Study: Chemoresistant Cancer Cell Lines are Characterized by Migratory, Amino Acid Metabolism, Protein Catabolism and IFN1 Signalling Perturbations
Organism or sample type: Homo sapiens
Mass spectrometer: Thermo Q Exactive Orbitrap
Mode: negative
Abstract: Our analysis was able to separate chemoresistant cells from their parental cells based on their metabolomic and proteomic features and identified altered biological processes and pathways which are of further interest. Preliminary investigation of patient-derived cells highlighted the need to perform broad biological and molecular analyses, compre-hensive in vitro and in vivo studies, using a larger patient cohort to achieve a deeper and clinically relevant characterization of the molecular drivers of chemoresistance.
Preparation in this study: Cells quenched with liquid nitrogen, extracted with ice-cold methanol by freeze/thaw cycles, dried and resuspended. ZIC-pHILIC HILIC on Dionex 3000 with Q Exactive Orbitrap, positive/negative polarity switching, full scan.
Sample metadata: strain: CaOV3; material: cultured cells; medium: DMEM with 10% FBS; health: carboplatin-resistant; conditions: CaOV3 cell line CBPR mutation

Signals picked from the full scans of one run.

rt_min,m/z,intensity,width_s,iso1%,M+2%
17.07,260.905,1.4e7,79,-,-
17.07,374.772,9.7e6,63,-,-
17.07,89.024,8.1e6,13,-,-
17.09,95.985,1.0e7,16,-,-
17.09,338.815,7.1e6,66,-,-
17.09,162.947,5.4e6,95,-,-
17.10,116.959,5.6e7,101,-,-
17.10,198.905,2.9e7,78,-,-
17.12,436.773,1.7e7,59,8,38
17.12,398.817,1.3e7,65,-,-
17.12,216.915,8.0e6,80,-,-
17.13,336.817,2.5e7,65,4,-
17.13,238.859,1.5e7,69,3,-
17.13,292.827,1.0e7,66,-,-
17.13,536.729,8.6e6,53,14,46
17.13,254.872,5.4e6,67,-,-
17.13,636.685,5.1e6,51,-,-
17.15,236.861,6.8e7,70,-,-
17.15,139.975,2.1e7,101,-,-
17.15,298.861,1.7e7,69,-,-
17.16,154.915,1.4e7,77,-,-
17.16,151.038,7.0e6,14,13,-
17.18,303.083,2.8e7,13,12,3
17.18,341.039,8.2e6,13,12,10
17.18,498.773,6.0e6,57,-,-
17.25,95.985,1.1e7,9,-,-
17.27,179.056,1.9e7,13,8,2
17.31,305.068,7.5e6,15,24,-
17.33,611.144,5.7e6,14,-,-
17.44,95.985,1.0e7,34,-,-
17.91,89.024,8.7e6,19,-,-
18.06,89.024,9.2e6,22,-,-
18.75,191.019,4.4e7,15,7,1
18.75,205.832,2.5e7,207,-,-
18.75,203.834,2.1e7,188,-,-
18.75,223.798,1.2e7,129,-,-
18.75,207.830,9.9e6,205,-,-
18.75,296.762,7.0e6,127,-,-
18.75,292.767,6.9e6,137,-,-
18.75,225.795,6.8e6,131,1,25
